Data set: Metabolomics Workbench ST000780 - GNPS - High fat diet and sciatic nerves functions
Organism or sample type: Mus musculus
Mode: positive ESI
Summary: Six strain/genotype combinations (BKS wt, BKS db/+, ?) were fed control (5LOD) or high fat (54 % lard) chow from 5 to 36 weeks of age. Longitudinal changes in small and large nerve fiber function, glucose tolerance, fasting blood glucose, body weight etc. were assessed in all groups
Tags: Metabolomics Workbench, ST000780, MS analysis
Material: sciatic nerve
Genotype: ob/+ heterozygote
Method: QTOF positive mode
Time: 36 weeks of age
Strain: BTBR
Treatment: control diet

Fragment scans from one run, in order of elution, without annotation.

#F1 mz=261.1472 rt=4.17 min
98.9754: 100%; 99.9819: 51%; 140.0021: 25%; 141.0063: 20%; 158.9962: 28%; 159.0397: 16%; 159.9997: 18%; 160.0349: 27%; 201.0193: 17%; 201.0495: 27%

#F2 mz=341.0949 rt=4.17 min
81.0752: 2%; 91.0572: 3%; 152.0576: 7%; 167.0832: 3%; 171.0542: 7%; 209.1899: 3%; 307.3087: 14%; 323.2179: 3%; 324.3248: 42%; 341.0954: 100%

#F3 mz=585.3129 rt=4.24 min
116.9669: 8%; 195.0356: 100%; 585.3085: 16%

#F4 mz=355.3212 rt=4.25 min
57.0713: 7%; 59.0634: 8%; 71.0887: 5%; 81.0718: 6%; 103.0754: 4%; 176.1342: 9%; 199.0761: 8%; 234.8944: 8%; 338.3391: 46%; 355.3220: 100%

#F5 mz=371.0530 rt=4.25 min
59.0638: 20%; 111.0438: 12%; 116.9676: 41%; 129.0533: 16%; 195.0356: 67%; 268.2648: 15%; 310.9830: 11%; 311.0069: 11%; 329.0030: 18%; 371.0501: 100%

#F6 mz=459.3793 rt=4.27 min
59.0628: 100%; 88.0752: 19%; 236.9687: 19%; 340.3349: 30%; 399.3469: 47%; 417.1638: 42%; 417.3597: 13%; 423.1703: 42%; 459.3731: 75%

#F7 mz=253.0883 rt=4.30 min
59.0628: 41%; 116.9681: 70%; 134.9784: 6%; 195.0362: 100%; 253.0893: 10%

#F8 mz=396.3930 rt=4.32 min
59.0625: 37%; 71.0870: 5%; 101.0598: 7%; 113.1333: 7%; 149.0235: 100%; 249.0769: 10%; 261.1461: 13%; 309.0409: 10%; 379.2115: 41%; 396.3942: 23%

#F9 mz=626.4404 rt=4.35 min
159.0823: 5%; 201.0922: 6%; 219.1016: 13%; 219.1729: 5%; 275.1628: 13%; 331.2276: 7%; 385.1638: 18%; 441.2272: 8%; 497.2934: 3%; 626.4376: 100%

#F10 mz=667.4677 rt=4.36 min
59.0622: 11%; 195.0348: 3%; 430.4006: 2%; 431.4080: 3%; 552.5104: 6%; 552.5367: 4%; 607.2067: 4%; 607.2537: 3%; 607.2676: 3%; 667.4632: 100%

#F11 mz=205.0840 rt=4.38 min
84.9958: 54%; 85.0016: 34%; 103.0091: 49%; 105.0725: 49%; 118.0845: 54%; 122.9414: 46%; 162.1257: 42%; 163.9654: 100%; 176.0585: 29%; 186.9987: 37%

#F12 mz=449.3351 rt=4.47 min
59.0626: 100%; 116.9689: 7%; 195.0387: 16%; 255.0066: 12%; 293.0142: 8%; 414.3154: 10%; 414.3571: 4%

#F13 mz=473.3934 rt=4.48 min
59.0626: 100%; 116.9669: 11%; 195.0357: 68%; 232.9832: 5%; 237.0813: 17%; 279.0950: 44%; 353.0292: 4%; 413.2924: 6%; 414.2723: 5%; 473.3935: 92%

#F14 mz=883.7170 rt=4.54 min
117.0928: 4%; 175.1338: 8%; 233.1737: 8%; 291.2192: 5%; 349.2606: 5%; 599.4386: 100%; 866.6844: 33%; 883.7154: 60%

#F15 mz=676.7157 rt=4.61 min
303.3060: 8%; 304.3088: 7%; 321.3159: 16%; 322.3194: 15%; 338.3422: 100%; 339.3457: 97%

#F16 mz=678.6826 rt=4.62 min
305.3141: 7%; 321.3165: 6%; 322.3210: 12%; 323.3210: 11%; 338.3425: 35%; 339.3450: 99%; 340.3491: 100%; 341.0926: 11%; 341.3518: 31%; 678.6807: 89%

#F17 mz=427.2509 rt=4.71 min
88.0771: 1%; 164.9852: 13%; 179.0016: 24%; 180.9806: 3%; 194.9957: 4%; 247.0641: 12%; 261.0806: 4%; 263.0594: 1%; 329.1430: 2%; 427.2518: 100%

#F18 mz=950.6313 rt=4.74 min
259.1695: 12%; 691.3496: 7%; 709.3577: 17%; 747.4135: 7%; 765.4177: 17%; 803.4746: 8%; 821.4812: 17%; 859.5378: 5%; 915.6003: 5%; 950.6348: 100%

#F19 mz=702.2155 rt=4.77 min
223.0635: 16%; 281.0506: 24%; 341.0186: 32%; 355.0701: 73%; 371.1011: 64%; 429.0882: 48%; 445.1187: 46%; 643.2923: 48%; 644.2939: 40%; 702.2122: 100%

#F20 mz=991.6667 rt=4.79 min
370.3546: 5%; 371.2168: 6%; 371.2388: 5%; 371.3756: 5%; 621.3069: 24%; 622.3077: 11%; 622.3295: 8%; 643.3113: 8%; 970.9075: 3%; 991.6595: 100%

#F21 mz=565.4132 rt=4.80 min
223.0524: 25%; 271.2063: 6%; 279.1153: 15%; 335.1785: 10%; 397.0614: 6%; 413.3265: 4%; 453.1211: 34%; 509.1854: 100%

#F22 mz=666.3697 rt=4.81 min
509.1852: 11%; 565.2463: 8%; 621.3101: 96%; 666.3674: 100%

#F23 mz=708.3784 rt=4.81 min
88.0769: 12%; 509.1832: 2%; 565.2486: 1%; 621.3073: 16%; 708.3774: 100%

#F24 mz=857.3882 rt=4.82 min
195.0366: 27%; 237.0834: 100%; 672.5063: 10%; 857.3796: 43%

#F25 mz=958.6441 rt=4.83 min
509.1837: 10%; 565.2458: 11%; 621.3101: 100%; 958.6439: 42%

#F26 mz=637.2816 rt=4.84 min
279.1180: 4%; 335.1712: 4%; 453.1228: 8%; 509.1841: 32%; 565.2454: 28%; 581.2419: 10%; 621.3107: 100%

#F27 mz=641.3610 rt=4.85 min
511.1903: 12%; 512.1929: 15%; 567.2534: 5%; 568.2556: 15%; 623.3170: 4%; 624.3184: 100%

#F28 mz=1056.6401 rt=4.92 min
509.1872: 4%; 565.2496: 7%; 621.3113: 100%; 638.3373: 34%; 1056.6450: 13%

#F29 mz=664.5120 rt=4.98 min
100.1137: 14%; 210.1844: 3%; 413.3221: 4%; 521.4562: 7%; 527.2203: 3%; 547.5197: 5%; 549.4861: 27%; 565.4056: 5%; 604.3677: 4%; 664.5143: 100%

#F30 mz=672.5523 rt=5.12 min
385.2914: 6%; 386.3022: 12%; 387.3051: 8%; 414.2997: 8%; 432.3121: 21%; 503.3628: 10%; 520.3694: 10%; 521.3774: 14%; 655.4464: 25%; 672.5583: 100%

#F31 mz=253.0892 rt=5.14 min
59.0625: 37%; 116.9682: 70%; 134.9791: 6%; 195.0359: 100%; 253.0890: 10%

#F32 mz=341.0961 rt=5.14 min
59.0621: 2%; 144.0476: 3%; 153.0717: 4%; 165.0668: 2%; 171.0513: 5%; 217.0185: 2%; 229.0394: 7%; 259.0657: 10%; 265.0591: 2%; 341.1005: 100%

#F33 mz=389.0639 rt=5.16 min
116.9679: 33%; 134.9783: 5%; 195.0360: 100%; 371.0545: 18%; 389.0670: 6%

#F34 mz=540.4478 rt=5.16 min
133.0878: 14%; 195.0332: 5%; 327.2018: 36%; 357.0702: 5%; 372.9803: 7%; 425.4039: 4%; 505.3573: 6%; 522.5250: 7%; 523.3817: 12%; 540.4479: 100%

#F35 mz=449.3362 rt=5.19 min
59.0623: 100%; 116.9664: 13%; 195.0346: 11%; 223.0592: 9%; 255.0070: 31%; 346.9183: 11%; 389.2050: 12%; 406.9880: 16%; 414.3498: 16%; 449.3377: 74%

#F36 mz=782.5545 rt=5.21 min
146.9805: 2%; 184.0738: 5%; 207.9993: 4%; 522.5229: 6%; 540.5381: 11%; 577.5053: 2%; 599.4943: 5%; 702.5903: 6%; 723.4935: 12%; 782.5643: 100%

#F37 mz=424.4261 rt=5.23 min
59.0625: 96%; 89.0602: 4%; 149.0186: 5%; 239.1438: 10%; 366.3722: 12%; 407.3391: 8%; 424.4279: 100%

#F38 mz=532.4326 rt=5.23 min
83.0873: 10%; 83.1047: 3%; 100.1126: 42%; 116.9666: 10%; 195.0366: 37%; 267.2601: 3%; 367.3291: 3%; 435.3620: 6%; 497.4360: 2%; 532.4337: 100%

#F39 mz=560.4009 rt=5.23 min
116.9670: 11%; 195.0347: 100%

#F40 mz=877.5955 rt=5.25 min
313.2733: 4%; 599.5043: 19%; 600.5078: 100%; 860.5376: 18%

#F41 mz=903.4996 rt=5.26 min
286.9906: 4%; 625.5211: 13%; 626.5213: 89%; 886.5547: 16%; 903.4980: 100%

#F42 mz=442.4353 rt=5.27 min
59.0620: 100%; 100.1093: 6%; 295.1816: 8%; 327.2840: 13%; 384.3121: 14%; 407.2473: 17%; 425.3110: 12%; 425.3299: 12%; 425.3570: 10%; 442.4403: 96%

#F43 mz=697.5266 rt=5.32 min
412.3129: 3%; 514.4590: 25%; 528.3658: 3%; 545.3735: 3%; 546.3948: 7%; 599.5067: 3%; 638.4506: 42%; 680.4454: 4%; 680.4766: 7%; 697.5223: 100%

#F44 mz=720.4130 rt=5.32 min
100.1124: 10%; 184.0740: 4%; 605.5527: 46%; 621.3221: 4%; 720.4172: 100%

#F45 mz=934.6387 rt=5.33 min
471.2389: 15%; 527.3012: 25%; 581.2393: 15%; 637.3006: 23%; 675.3539: 14%; 693.3639: 32%; 731.4158: 22%; 749.4263: 49%; 805.4892: 17%; 934.6392: 100%

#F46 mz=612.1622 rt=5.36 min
207.0330: 18%; 223.0654: 36%; 266.9983: 5%; 281.0524: 100%; 297.0834: 60%; 299.0607: 13%; 355.0724: 87%; 373.0789: 9%; 595.1375: 32%; 612.1627: 53%

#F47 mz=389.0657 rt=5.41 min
116.9687: 29%; 134.9786: 4%; 195.0366: 100%; 371.0562: 18%; 389.0667: 6%

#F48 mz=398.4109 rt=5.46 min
59.0628: 100%; 340.3617: 17%; 398.4077: 28%

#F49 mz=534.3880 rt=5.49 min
116.9687: 10%; 195.0357: 100%

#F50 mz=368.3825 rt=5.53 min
100.1113: 8%; 149.0229: 9%; 149.0320: 17%; 195.0406: 7%; 333.1947: 20%; 333.3364: 11%; 351.2420: 5%; 351.2631: 5%; 351.3539: 48%; 368.3842: 100%

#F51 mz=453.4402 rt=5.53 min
88.0768: 100%; 116.9708: 8%; 146.8709: 9%; 187.0418: 12%; 217.0157: 14%; 239.1506: 35%; 259.0630: 77%; 379.2863: 18%; 436.3744: 16%; 453.4378: 90%

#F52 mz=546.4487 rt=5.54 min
100.1131: 91%; 195.0349: 9%; 388.3512: 7%; 449.3961: 5%; 487.0484: 9%; 511.4498: 8%; 546.4498: 100%

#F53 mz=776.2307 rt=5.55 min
266.9990: 9%; 281.0516: 25%; 341.0179: 20%; 355.0706: 56%; 371.1016: 53%; 429.0888: 30%; 445.1218: 32%; 503.1068: 21%; 741.1962: 20%; 776.2335: 100%

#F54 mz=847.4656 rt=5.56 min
195.0367: 18%; 662.6145: 8%; 750.5863: 100%; 830.5342: 10%

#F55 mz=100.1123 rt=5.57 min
53.0420: 4%; 55.0570: 100%; 83.0873: 75%; 100.1140: 57%

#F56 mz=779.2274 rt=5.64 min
355.0703: 12%; 356.0713: 12%; 357.0644: 11%; 358.0686: 9%; 372.1002: 10%; 373.0993: 14%; 374.0990: 14%; 447.1245: 11%; 744.1998: 12%; 779.2308: 100%

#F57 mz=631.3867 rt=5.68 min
195.0349: 15%; 217.0197: 100%; 253.0872: 16%; 370.3568: 6%; 437.3611: 14%; 469.3329: 11%; 569.2497: 8%; 571.3697: 6%; 572.3625: 23%; 631.3914: 47%

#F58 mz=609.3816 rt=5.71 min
59.0630: 14%; 104.1070: 1%; 184.0726: 4%; 185.0762: 1%; 195.0358: 2%; 415.2093: 2%; 591.4540: 2%; 607.4467: 1%; 609.3785: 100%

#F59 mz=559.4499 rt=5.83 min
59.0623: 53%; 181.1364: 4%; 195.0379: 12%; 559.4459: 100%

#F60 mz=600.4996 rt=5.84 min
100.1130: 23%; 124.0206: 6%; 313.2802: 7%; 341.3111: 10%; 343.2458: 9%; 344.2450: 9%; 362.2544: 10%; 495.4020: 11%; 565.4775: 12%; 600.4952: 100%

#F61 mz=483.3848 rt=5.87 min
61.0173: 2%; 99.0254: 1%; 117.0361: 22%; 143.0914: 2%; 239.2555: 2%; 270.2810: 2%; 283.1756: 6%; 284.1883: 2%; 409.3495: 7%; 483.3863: 100%

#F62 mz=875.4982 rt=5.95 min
116.9679: 4%; 195.0357: 75%; 603.5338: 10%; 690.6473: 17%; 788.5432: 7%; 875.5003: 100%

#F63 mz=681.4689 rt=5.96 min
59.0636: 6%; 119.0858: 20%; 195.0370: 2%; 413.3225: 8%; 547.4177: 12%; 552.5180: 8%; 621.0300: 12%; 621.3182: 11%; 623.4709: 5%; 681.4717: 100%

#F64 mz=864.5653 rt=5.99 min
679.5664: 100%; 806.5679: 31%; 864.5731: 83%

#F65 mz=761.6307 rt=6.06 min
184.0735: 100%; 185.0773: 12%; 703.5729: 91%

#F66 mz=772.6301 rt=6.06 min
264.2692: 7%; 336.2899: 17%; 339.2897: 100%; 434.2652: 7%; 506.2874: 5%; 574.5562: 12%; 587.5406: 12%; 592.5646: 13%; 754.6163: 32%

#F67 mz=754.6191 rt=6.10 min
184.0742: 12%; 264.2726: 10%; 565.5192: 32%; 571.4720: 5%; 574.5543: 17%; 576.5592: 5%; 592.5651: 8%; 613.5137: 8%; 695.4775: 5%; 754.6147: 100%

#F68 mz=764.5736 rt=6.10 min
184.0729: 5%; 337.2746: 9%; 579.5255: 10%; 623.5031: 100%; 706.5369: 17%

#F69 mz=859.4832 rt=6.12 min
184.0735: 5%; 427.2505: 8%; 428.2519: 10%; 573.3077: 8%; 574.3121: 18%; 582.5442: 6%; 707.3811: 5%; 708.3797: 23%; 779.6161: 100%; 842.4595: 9%

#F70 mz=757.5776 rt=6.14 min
184.0734: 79%; 185.0764: 11%; 264.2688: 16%; 265.2713: 11%; 559.5639: 11%; 576.5705: 7%; 577.5744: 39%; 595.5839: 6%; 603.5351: 10%; 739.6266: 100%

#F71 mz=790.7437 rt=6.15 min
184.0736: 9%; 369.3522: 80%; 404.3895: 29%; 603.5350: 5%; 604.5394: 7%; 605.5467: 100%; 649.5179: 4%

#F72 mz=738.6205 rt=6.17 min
184.0742: 2%; 264.2693: 17%; 282.2788: 2%; 546.5712: 2%; 558.5681: 7%; 560.5715: 4%; 576.5670: 3%; 597.4875: 12%; 623.4868: 2%; 738.6219: 100%

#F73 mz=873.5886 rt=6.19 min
184.0741: 44%; 613.5555: 100%; 614.5999: 12%; 688.6330: 9%; 739.6244: 9%; 741.6315: 9%; 776.6652: 10%; 839.6004: 13%; 856.6075: 12%; 873.5828: 24%

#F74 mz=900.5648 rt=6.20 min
184.0739: 13%; 706.5376: 100%; 900.5635: 32%

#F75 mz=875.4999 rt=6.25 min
116.9682: 5%; 195.0361: 85%; 690.6448: 13%; 875.4991: 100%

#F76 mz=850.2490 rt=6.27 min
281.0520: 10%; 341.0184: 10%; 355.0702: 44%; 371.1009: 32%; 429.0899: 16%; 445.1194: 18%; 503.1074: 5%; 519.1378: 5%; 815.2165: 16%; 850.2483: 100%

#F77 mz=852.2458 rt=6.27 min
355.0700: 19%; 356.0708: 10%; 357.0665: 11%; 371.1019: 15%; 372.1029: 7%; 373.1012: 11%; 431.0878: 8%; 447.1169: 9%; 817.2148: 16%; 852.2466: 100%

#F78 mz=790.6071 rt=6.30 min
339.2896: 6%; 352.2850: 9%; 603.6116: 6%; 605.5458: 100%; 606.5834: 9%; 606.9504: 8%; 607.1599: 13%; 607.3509: 13%; 607.5363: 9%; 732.5518: 7%

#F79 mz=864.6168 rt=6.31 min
184.0735: 11%; 679.5613: 4%; 806.5674: 100%; 864.6177: 21%

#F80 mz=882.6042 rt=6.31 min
605.5486: 100%; 865.5771: 12%; 882.5984: 23%

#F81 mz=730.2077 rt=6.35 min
184.0724: 100%; 185.0766: 11%; 308.2931: 9%; 339.2874: 5%; 532.4935: 6%; 550.5185: 8%; 711.5876: 7%; 712.5763: 22%

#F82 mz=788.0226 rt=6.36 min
184.0730: 58%; 603.5309: 100%; 711.5797: 5%

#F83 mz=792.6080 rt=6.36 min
605.5507: 24%; 606.5545: 33%; 607.5551: 100%

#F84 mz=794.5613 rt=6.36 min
605.5519: 16%; 606.5495: 14%; 607.5567: 71%; 608.5608: 29%; 609.5621: 94%; 794.5719: 100%

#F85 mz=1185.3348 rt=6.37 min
605.5491: 71%; 606.5536: 9%; 790.5583: 100%; 791.5603: 10%

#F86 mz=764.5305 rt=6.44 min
579.5339: 100%; 623.5030: 99%; 706.5358: 5%; 764.5277: 97%

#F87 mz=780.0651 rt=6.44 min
184.0731: 100%; 575.4969: 26%; 597.4836: 90%; 605.5468: 85%; 721.4741: 82%; 721.5540: 62%; 758.5653: 86%; 759.5504: 31%; 759.5718: 85%; 760.5843: 44%

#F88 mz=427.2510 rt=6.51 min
164.9855: 14%; 179.0008: 23%; 180.9804: 3%; 194.9957: 5%; 247.0644: 13%; 261.0796: 5%; 263.0572: 2%; 329.1408: 3%; 427.2521: 100%

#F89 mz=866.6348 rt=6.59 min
184.0733: 10%; 681.5771: 30%; 808.5822: 100%

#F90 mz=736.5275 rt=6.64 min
184.0729: 7%; 185.0745: 2%; 186.0760: 2%; 339.2897: 31%; 361.2724: 4%; 398.2455: 17%; 462.2883: 3%; 595.5132: 15%; 611.2626: 2%; 736.5219: 100%

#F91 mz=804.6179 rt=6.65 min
184.0731: 15%; 619.5649: 100%; 746.5673: 94%

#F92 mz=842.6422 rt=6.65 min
184.0736: 15%; 657.5793: 21%; 784.5826: 100%

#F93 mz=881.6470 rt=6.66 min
264.2687: 9%; 586.5920: 8%; 603.5903: 5%; 604.6013: 22%; 621.5969: 6%; 766.6534: 100%; 783.6483: 34%; 784.6634: 30%; 801.6608: 8%; 864.6186: 44%

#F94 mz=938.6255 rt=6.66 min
116.9672: 2%; 195.0354: 40%; 546.5217: 5%; 564.5322: 5%; 726.5873: 18%; 743.5772: 2%; 744.5886: 8%; 746.5684: 5%; 938.6263: 100%

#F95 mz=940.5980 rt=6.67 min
184.0728: 11%; 746.5688: 100%; 940.5964: 29%

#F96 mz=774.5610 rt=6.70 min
184.0747: 3%; 338.3070: 6%; 339.2897: 34%; 385.2745: 28%; 390.2776: 12%; 436.2794: 3%; 508.2877: 2%; 589.5535: 4%; 633.5248: 10%; 774.5526: 100%

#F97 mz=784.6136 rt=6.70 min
184.0744: 100%; 264.2686: 15%; 586.5918: 5%; 604.6008: 19%; 766.6555: 41%

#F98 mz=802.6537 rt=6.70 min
59.0630: 3%; 184.0718: 1%; 546.5208: 2%; 564.5326: 3%; 622.6116: 15%; 640.6230: 26%; 726.5878: 7%; 767.6618: 2%; 784.6643: 2%; 802.6532: 100%

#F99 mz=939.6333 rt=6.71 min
195.0348: 36%; 264.2724: 19%; 612.6050: 17%; 630.6129: 11%; 727.5736: 11%; 745.5942: 27%; 746.5480: 12%; 747.5682: 11%; 792.6755: 39%; 939.6238: 100%

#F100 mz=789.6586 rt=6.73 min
184.0731: 31%; 604.5373: 5%; 731.6033: 100%

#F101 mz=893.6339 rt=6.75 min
264.2695: 13%; 265.2733: 11%; 631.6195: 22%; 633.6232: 14%; 793.6714: 100%; 795.6768: 100%; 811.6779: 23%; 813.6832: 27%; 835.6030: 87%; 893.6394: 82%

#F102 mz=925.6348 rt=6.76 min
184.0732: 18%; 355.0691: 10%; 356.0711: 7%; 371.1012: 8%; 631.6187: 9%; 731.6042: 100%; 793.6722: 44%; 811.6826: 17%; 891.6382: 33%; 925.6282: 17%

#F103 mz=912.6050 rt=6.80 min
184.0731: 11%; 635.6099: 4%; 718.5729: 100%; 797.6682: 13%; 815.6785: 5%; 832.6608: 7%; 895.6378: 6%; 912.6017: 27%

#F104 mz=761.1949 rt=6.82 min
125.0005: 5%; 184.0739: 100%; 185.0766: 14%

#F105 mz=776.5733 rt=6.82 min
184.0731: 9%; 340.2957: 6%; 385.2745: 8%; 386.2758: 14%; 387.2851: 10%; 388.2599: 6%; 389.3047: 13%; 591.5700: 89%; 635.5381: 100%; 718.5732: 24%

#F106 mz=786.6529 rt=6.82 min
59.0639: 3%; 184.0743: 10%; 264.2685: 4%; 530.5298: 2%; 548.5410: 6%; 606.6169: 17%; 624.6275: 24%; 710.5900: 18%; 728.6011: 6%; 786.6541: 100%

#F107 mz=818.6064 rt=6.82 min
184.0741: 15%; 633.5826: 8%; 760.5840: 100%

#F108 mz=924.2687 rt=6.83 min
355.0696: 22%; 371.1005: 20%; 429.0901: 17%; 445.1170: 12%; 630.6174: 18%; 792.6696: 100%; 810.6744: 34%; 889.2294: 11%; 890.6370: 56%; 924.2646: 78%

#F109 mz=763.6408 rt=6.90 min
184.0742: 100%; 185.0772: 45%; 186.0785: 33%; 187.0810: 4%; 584.5621: 6%; 746.6142: 5%; 761.1511: 6%

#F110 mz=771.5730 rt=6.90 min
184.0740: 20%; 262.2546: 5%; 573.5419: 12%; 591.5534: 13%; 599.4992: 11%; 630.5429: 9%; 723.4951: 15%; 753.6019: 40%; 754.6124: 5%; 760.5836: 100%

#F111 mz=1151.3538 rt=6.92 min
184.0744: 9%; 723.4868: 10%; 760.5851: 87%; 761.5861: 10%; 782.5673: 100%; 783.5727: 14%; 1151.3680: 31%

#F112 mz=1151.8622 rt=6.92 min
184.0740: 8%; 599.4995: 5%; 723.4909: 9%; 760.5860: 84%; 761.5888: 40%; 782.5709: 100%; 783.5759: 50%; 1151.8699: 53%

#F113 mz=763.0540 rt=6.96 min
124.9994: 5%; 184.0735: 100%; 185.0764: 30%; 186.0778: 14%

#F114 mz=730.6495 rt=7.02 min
284.2954: 11%; 550.5548: 71%; 568.5657: 100%

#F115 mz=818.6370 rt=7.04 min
184.0742: 14%; 633.5792: 100%; 677.5497: 5%; 760.5826: 98%

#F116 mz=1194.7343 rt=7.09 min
289.1505: 10%; 1120.3610: 34%; 1120.6952: 37%; 1173.2578: 11%; 1177.7117: 10%; 1183.3856: 100%; 1183.7190: 83%; 1184.0531: 9%; 1189.0608: 12%; 1189.3940: 9%

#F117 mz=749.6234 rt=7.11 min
184.0735: 14%; 313.2746: 62%; 314.2781: 50%; 551.5020: 22%; 552.5071: 100%; 569.5154: 6%; 570.5151: 26%; 732.5641: 4%

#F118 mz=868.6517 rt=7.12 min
184.0737: 11%; 683.5963: 22%; 810.6012: 100%
